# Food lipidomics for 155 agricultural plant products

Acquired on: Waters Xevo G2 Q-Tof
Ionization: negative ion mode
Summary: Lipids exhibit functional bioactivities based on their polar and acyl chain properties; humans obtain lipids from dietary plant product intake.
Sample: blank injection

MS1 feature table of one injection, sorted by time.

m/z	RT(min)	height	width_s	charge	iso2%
324.722	2.44	2.5e2	2	-	-
164.835	2.45	3.8e2	3	-	-
178.977	2.45	1.6e2	2	-	-
142.039	2.46	2.4e2	3	-	-
141.022	2.46	1.7e2	3	-	-
122.891	2.46	1.6e2	2	-	-
191.019	2.46	3.1e2	2	-	-
144.884	2.46	2.9e2	4	-	-
201.799	2.46	1.3e2	2	-	-
255.823	2.47	2.6e2	2	-	-
195.911	2.47	2.5e2	2	-	-
610.379	2.47	3.0e2	2	-	-
137.009	2.47	1.3e2	3	-	-
136.053	2.47	3.2e2	3	-	-
122.898	2.47	1.2e2	4	-	-
170.884	2.48	3.0e2	7	-	-
210.953	2.48	1.6e2	2	-	-
182.839	2.48	4.0e2	2	-	-
146.879	2.49	1.6e2	2	-	-
186.855	2.49	1.5e2	3	-	-
106.041	2.49	2.7e2	3	-	-
195.901	2.49	1.3e2	2	-	-
120.058	2.50	1.6e2	3	-	-
133.042	2.51	3.7e2	2	-	-
341.050	2.52	2.6e2	2	-	-
127.048	2.52	1.9e2	2	-	-
324.711	2.52	3.1e2	3	-	-
299.202	2.52	1.7e2	3	-	-
142.881	2.53	3.5e2	2	-	-
171.876	2.53	1.3e2	3	-	-
134.034	2.53	2.9e2	2	-	-
261.889	2.53	2.2e2	2	-	-
210.952	2.54	2.9e2	2	-	-
257.825	2.54	2.7e2	3	-	-
122.897	2.54	1.5e2	3	-	-
136.052	2.54	2.3e2	3	-	-
134.865	2.54	1.9e2	3	-	-
116.026	2.54	1.5e2	3	-	-
144.880	2.55	4.3e2	2	-	-
318.719	2.55	1.7e2	5	-	-
261.894	2.56	3.9e2	6	-	-
257.821	2.56	3.7e2	4	-	-
121.038	2.56	2.5e2	2	-	-
164.836	2.57	3.7e2	3	-	-
210.950	2.57	4.8e2	3	-	-
146.883	2.57	1.6e2	4	-	-
106.041	2.57	1.3e2	5	-	-
201.803	2.58	2.5e2	2	-	-
123.056	2.58	1.6e2	5	-	-
191.855	2.58	1.6e2	2	-	-
170.883	2.58	1.3e2	3	-	-
255.822	2.58	4.6e2	4	-	-
142.884	2.58	2.7e2	2	-	-
216.878	2.58	1.9e2	2	-	-
119.022	2.58	1.6e2	2	-	-
263.889	2.59	2.2e2	1	-	-
214.883	2.60	5.6e2	2	-	-
318.720	2.60	3.3e2	3	-	-
182.836	2.60	2.6e2	2	-	-
122.036	2.60	2.5e2	3	-	-
216.871	2.61	3.5e2	3	-	-
195.904	2.61	2.1e2	2	-	-
191.853	2.62	1.6e2	3	-	-
199.805	2.62	5.0e2	2	-	-
107.026	2.62	3.9e2	2	-	-
191.019	2.63	5.0e2	2	-	-
170.888	2.63	4.4e2	1	-	-
257.811	2.63	3.3e2	2	-	-
122.892	2.63	5.4e2	2	-	-
137.007	2.63	2.7e2	3	-	-
134.865	2.63	2.2e2	2	-	-
144.883	2.63	3.8e2	6	-	-
134.039	2.63	2.1e2	2	-	-
299.203	2.64	1.9e2	2	-	-
222.838	2.64	1.4e2	3	-	-
182.842	2.64	3.7e2	1	-	-
146.879	2.64	1.9e2	2	-	-
188.856	2.65	2.9e2	2	-	-
148.051	2.66	2.4e2	3	-	-
214.875	2.66	2.9e2	2	-	-
243.889	2.66	1.4e2	2	-	-
145.863	2.66	3.6e2	1	-	-
164.839	2.67	4.7e2	2	-	-
322.720	2.67	3.8e2	3	-	-
142.883	2.68	3.2e2	4	-	-
102.947	2.68	2.7e2	2	-	-
610.379	2.68	2.0e2	2	-	-
305.935	2.68	2.1e2	2	-	-
195.909	2.68	2.0e2	2	-	-
170.884	2.68	1.5e2	2	-	-
188.862	2.69	1.6e2	2	-	-
303.940	2.69	1.2e2	3	-	-
134.033	2.69	3.8e2	2	-	-
324.705	2.71	3.6e2	2	-	-
121.041	2.71	2.5e2	4	-	-
259.820	2.71	2.0e2	2	-	-
122.894	2.71	1.6e2	2	-	-
223.837	2.71	1.4e2	2	-	-
125.875	2.71	1.2e2	5	-	-
257.823	2.71	4.5e2	2	-	-
182.837	2.71	1.9e2	2	-	-
146.041	2.71	1.7e2	2	-	-
144.884	2.72	4.7e2	2	-	-
191.857	2.72	2.0e2	2	-	-
141.871	2.73	3.3e2	4	-	-
210.951	2.73	2.5e2	3	-	-
174.064	2.73	1.5e2	2	-	-
257.819	2.74	4.1e2	2	-	-
143.036	2.74	2.0e2	2	-	-
299.863	2.74	2.6e2	2	-	-
106.043	2.74	3.5e2	3	-	-
322.716	2.75	5.5e2	11	-	-
318.717	2.75	2.9e2	5	-	-
148.051	2.76	1.3e2	2	-	-
399.925	2.76	4.7e2	2	-	-
465.311	2.76	4.5e2	2	-	-
107.024	2.76	3.3e2	2	-	-
299.200	2.76	2.2e2	4	-	-
303.937	2.77	2.5e2	4	-	-
146.878	2.77	5.0e2	2	-	-
216.875	2.77	2.7e2	2	-	-
263.881	2.78	3.2e2	2	-	-
191.019	2.78	1.5e2	2	-	-
143.865	2.79	4.5e2	2	-	-
168.886	2.79	4.0e2	7	-	-
261.892	2.79	3.4e2	4	-	-
170.882	2.79	3.2e2	2	-	-
182.839	2.79	2.6e2	2	-	-
299.863	2.79	1.6e2	2	-	-
322.719	2.81	3.9e2	2	-	-
167.879	2.81	2.1e2	2	-	-
121.037	2.81	3.5e2	2	-	-
263.894	2.81	2.1e2	3	-	-
134.865	2.82	1.9e2	2	-	-
124.050	2.82	1.6e2	2	-	-
263.886	2.82	3.9e2	2	-	-
164.836	2.82	3.8e2	4	-	-
121.041	2.82	3.6e2	3	-	-
324.712	2.82	3.6e2	2	-	-
144.882	2.83	3.7e2	4	-	-
191.860	2.83	1.9e2	2	-	-
303.944	2.83	1.8e2	1	-	-
195.908	2.83	1.5e2	2	-	-
146.938	2.84	1.4e2	2	-	-
107.024	2.85	4.4e2	2	-	-
132.868	2.85	2.2e2	2	-	-
305.943	2.85	1.4e2	3	-	-
123.055	2.85	1.8e2	2	-	-
191.017	2.86	2.3e2	1	-	-
146.967	2.86	1.7e2	2	-	-
121.036	2.86	2.6e2	1	-	-
324.714	2.87	4.6e2	2	-	-
121.046	2.87	3.4e2	2	-	-
136.052	2.87	2.7e2	2	-	-
170.882	2.87	1.3e2	3	-	-
137.039	2.88	5.2e2	1	-	-
261.891	2.88	3.7e2	2	-	-
134.035	2.88	3.2e2	2	-	-
255.233	2.88	5.1e2	1	-	-
191.022	2.89	3.3e2	1	-	-
182.841	2.89	2.3e2	2	-	-
106.042	2.89	1.7e2	1	-	-
286.755	2.90	2.0e2	2	-	-
188.859	2.90	2.6e2	2	-	-
255.821	2.91	5.3e2	6	-	-
121.042	2.91	3.4e2	2	-	-
201.802	2.91	1.9e2	4	-	-
222.839	2.92	1.9e2	2	-	-
106.038	2.92	1.9e2	2	-	-
191.857	2.92	2.6e2	2	-	-
136.051	2.93	3.8e2	2	-	-
191.018	2.93	1.9e2	2	-	-
122.893	2.93	3.6e2	1	-	-
243.905	2.93	3.0e2	5	-	-
133.040	2.93	1.8e2	2	-	-
130.037	2.93	1.9e2	3	-	-
318.717	2.94	1.3e2	3	-	-
216.880	2.94	1.4e2	5	-	-
257.822	2.95	4.3e2	2	-	-
144.880	2.95	2.6e2	2	-	-
170.885	2.96	3.8e2	1	-	-
142.883	2.96	2.9e2	4	-	-
164.837	2.96	3.5e2	2	-	-
210.947	2.96	3.3e2	2	-	-
324.709	2.97	3.7e2	2	-	-
181.936	2.97	1.8e2	3	-	-
288.756	2.97	1.5e2	2	-	-
143.863	2.97	3.3e2	1	-	-
322.720	2.97	3.2e2	2	-	-
122.896	2.98	2.2e2	2	-	-
145.048	2.98	1.8e2	2	-	-
245.894	2.98	2.1e2	3	-	-
299.862	2.98	1.4e2	1	-	-
320.717	2.99	4.7e2	5	-	-
261.894	2.99	2.7e2	5	-	-
430.627	2.99	2.7e2	2	-	-
263.886	2.99	2.2e2	3	-	-
169.882	2.99	1.9e2	2	-	-
130.042	3.00	1.8e2	3	-	-
324.719	3.01	3.3e2	3	-	-
144.883	3.02	4.1e2	3	-	-
141.870	3.02	4.0e2	3	-	-
142.881	3.03	3.3e2	1	-	-
261.899	3.03	3.8e2	4	-	-
121.039	3.03	2.9e2	2	-	-
122.894	3.03	2.1e2	4	-	-
263.895	3.04	2.1e2	3	-	-
430.624	3.04	2.0e2	3	-	-
129.020	3.04	1.3e2	2	-	-
322.717	3.04	4.5e2	4	-	-
299.205	3.04	2.6e2	3	-	-
297.869	3.04	2.1e2	2	-	-
107.024	3.04	1.9e2	1	-	-
134.032	3.04	1.4e2	2	-	-
320.714	3.06	5.0e2	2	-	-
214.884	3.06	2.0e2	2	-	-
188.859	3.06	1.5e2	1	-	-
257.820	3.06	4.6e2	3	-	-
299.864	3.06	1.9e2	2	-	-
130.039	3.07	1.6e2	3	-	-
142.883	3.07	4.0e2	3	-	-
143.866	3.07	3.0e2	5	-	-
107.027	3.08	2.2e2	3	-	-
164.835	3.09	5.0e2	2	-	-
324.717	3.09	2.1e2	3	-	-
320.719	3.09	4.7e2	2	-	-
106.041	3.09	2.8e2	6	-	-
182.834	3.09	2.7e2	1	-	-
259.818	3.09	1.8e2	2	-	-
146.966	3.10	3.2e2	2	-	-
286.750	3.10	1.5e2	1	-	-
297.868	3.10	2.1e2	2	-	-
255.823	3.11	4.3e2	1	-	-
324.710	3.12	3.1e2	2	-	-
299.199	3.12	2.9e2	3	-	-
261.896	3.12	2.4e2	3	-	-
318.720	3.12	2.6e2	4	-	-
189.856	3.13	3.4e2	2	-	-
191.854	3.13	1.7e2	3	-	-
428.632	3.14	1.6e2	2	-	-
119.024	3.15	2.2e2	2	-	-
142.879	3.15	2.2e2	3	-	-
430.635	3.16	4.1e2	2	-	-
297.870	3.16	4.0e2	1	-	-
214.882	3.16	1.8e2	3	-	-
243.903	3.16	3.3e2	2	-	-
222.834	3.17	2.2e2	2	-	-
121.038	3.17	1.9e2	1	-	-
141.867	3.17	5.3e2	1	-	-
324.710	3.17	1.7e2	2	-	-
168.890	3.18	4.2e2	2	-	-
170.888	3.18	1.3e2	1	-	-
261.894	3.18	3.5e2	3	-	-
115.032	3.19	1.4e2	2	-	-
299.206	3.19	4.9e2	1	-	-
189.858	3.19	4.8e2	5	-	-
123.055	3.20	1.4e2	3	-	-
142.884	3.20	4.5e2	4	-	-
143.865	3.21	4.2e2	3	-	-
134.032	3.21	3.0e2	2	-	-
186.862	3.21	2.0e2	1	-	-
146.967	3.21	2.5e2	2	-	-
188.860	3.21	5.0e2	2	-	-
263.896	3.21	2.9e2	3	-	-
169.877	3.21	1.2e2	1	-	-
142.881	3.22	2.8e2	3	-	-
187.863	3.22	5.6e2	3	-	-
341.055	3.22	1.4e2	2	-	-
107.024	3.23	2.9e2	3	-	-
182.838	3.23	2.6e2	3	-	-
157.050	3.23	2.1e2	3	-	-
164.838	3.24	3.5e2	2	-	-
297.867	3.24	2.5e2	2	-	-
136.050	3.24	2.4e2	2	-	-
124.050	3.24	1.5e2	2	-	-
318.715	3.24	2.3e2	3	-	-
106.039	3.24	1.9e2	4	-	-
107.026	3.26	3.1e2	2	-	-
143.865	3.26	4.5e2	3	-	-
121.040	3.26	3.4e2	1	-	-
120.018	3.26	1.3e2	4	-	-
259.811	3.27	3.4e2	2	-	-
189.861	3.27	5.0e2	4	-	-
169.878	3.27	1.3e2	2	-	-
303.936	3.28	1.8e2	2	-	-
299.199	3.28	2.9e2	3	-	-
671.468	3.28	1.3e2	4	-	-
297.866	3.29	4.3e2	2	-	-
141.861	3.29	2.7e2	2	-	-
164.835	3.29	4.7e2	2	-	-
123.054	3.29	3.1e2	2	-	-
174.956	3.29	2.2e2	1	-	-
430.636	3.30	3.5e2	2	-	-
136.053	3.30	3.1e2	1	-	-
671.468	3.30	1.3e2	4	-	-
137.033	3.31	1.9e2	3	-	-
288.757	3.31	2.5e2	1	-	-
137.007	3.31	2.0e2	3	-	-
257.818	3.32	5.2e2	8	-	-
261.894	3.32	4.4e2	2	-	-
223.840	3.32	2.6e2	3	-	-
130.044	3.32	2.2e2	3	-	-
182.836	3.32	1.3e2	2	-	-
188.854	3.32	1.6e2	3	-	-
142.881	3.33	4.8e2	4	-	-
141.866	3.33	3.1e2	4	-	-
167.885	3.33	1.8e2	2	-	-
201.803	3.33	1.5e2	3	-	-
106.042	3.34	2.2e2	5	-	-
189.858	3.35	4.3e2	5	-	-
164.838	3.35	3.0e2	3	-	-
182.833	3.35	1.7e2	2	-	-
199.805	3.36	5.2e2	3	-	-
119.025	3.36	2.3e2	1	-	-
695.470	3.37	2.6e2	3	-	-
191.021	3.37	3.3e2	2	-	-
146.966	3.38	2.1e2	2	-	-
107.026	3.38	1.5e2	2	-	-
303.944	3.39	1.5e2	1	-	-
199.802	3.39	3.9e2	2	-	-
671.473	3.39	3.5e2	1	-	-
299.202	3.40	3.7e2	1	-	-
107.021	3.40	3.4e2	2	-	-
136.048	3.40	2.8e2	2	-	-
243.897	3.40	2.8e2	2	-	-
288.757	3.40	1.4e2	5	-	-
141.871	3.41	3.2e2	2	-	-
182.836	3.41	2.4e2	4	-	-
141.021	3.41	1.4e2	3	-	-
127.048	3.41	1.3e2	2	-	-
141.865	3.42	5.4e2	1	-	-
106.043	3.43	2.6e2	2	-	-
107.027	3.44	3.1e2	1	-	-
318.720	3.44	2.5e2	3	-	-
671.465	3.44	2.0e2	2	-	-
324.710	3.45	2.6e2	3	-	-
220.841	3.45	2.2e2	2	-	-
212.886	3.45	1.9e2	2	-	-
191.017	3.45	2.3e2	2	-	-
191.855	3.45	1.8e2	3	-	-
119.027	3.45	1.7e2	2	-	-
322.717	3.46	5.6e2	8	-	-
121.038	3.46	3.1e2	3	-	-
139.008	3.46	1.5e2	2	-	-
168.885	3.46	1.5e2	2	-	-
210.955	3.46	1.3e2	3	-	-
142.883	3.47	4.4e2	3	-	-
432.621	3.47	1.5e2	3	-	-
136.048	3.47	1.4e2	3	-	-
299.869	3.47	2.2e2	6	-	-
167.881	3.47	1.6e2	3	-	-
144.057	3.48	1.8e2	2	-	-
695.464	3.48	1.7e2	4	-	-
146.961	3.48	2.3e2	2	-	-
182.839	3.49	2.7e2	2	-	-
107.023	3.49	3.5e2	2	-	-
299.204	3.49	3.2e2	2	-	-
121.042	3.49	2.5e2	4	-	-
320.714	3.50	3.2e2	2	-	-
261.888	3.50	3.1e2	5	-	-
318.716	3.50	2.1e2	4	-	-
142.876	3.50	1.8e2	3	-	-
157.050	3.50	1.5e2	3	-	-
106.037	3.52	3.8e2	3	-	-
243.897	3.52	3.5e2	2	-	-
187.859	3.52	4.3e2	5	-	-
169.877	3.52	3.1e2	2	-	-
111.010	3.53	1.8e2	2	-	-
145.050	3.53	1.9e2	3	-	-
122.037	3.54	2.0e2	2	-	-
120.057	3.54	1.4e2	4	-	-
136.052	3.54	2.0e2	3	-	-
263.887	3.54	1.6e2	2	-	-
187.864	3.55	3.6e2	3	-	-
106.042	3.56	2.6e2	3	-	-
697.479	3.56	2.5e2	2	-	-
169.879	3.56	3.1e2	3	-	-
318.725	3.56	2.8e2	2	-	-
144.885	3.57	3.9e2	3	-	-
133.041	3.57	2.4e2	3	-	-
216.909	3.57	2.3e2	5	-	-
146.877	3.58	1.3e2	4	-	-
255.822	3.58	4.7e2	1	-	-
137.036	3.59	1.4e2	3	-	-
121.030	3.59	1.6e2	2	-	-
324.715	3.60	4.6e2	4	-	-
671.466	3.60	3.7e2	2	-	-
259.814	3.60	4.3e2	2	-	-
164.838	3.60	2.4e2	3	-	-
191.859	3.60	2.3e2	2	-	-
123.061	3.60	1.8e2	2	-	-
111.010	3.61	3.4e2	2	-	-
201.957	3.61	2.2e2	3	-	-
791.408	3.61	1.5e2	2	-	-
261.898	3.62	4.2e2	3	-	-
142.884	3.62	4.0e2	4	-	-
669.453	3.62	1.4e2	2	-	-
189.857	3.63	4.1e2	2	-	-
297.873	3.63	3.3e2	3	-	-
315.833	3.64	3.6e2	2	-	-
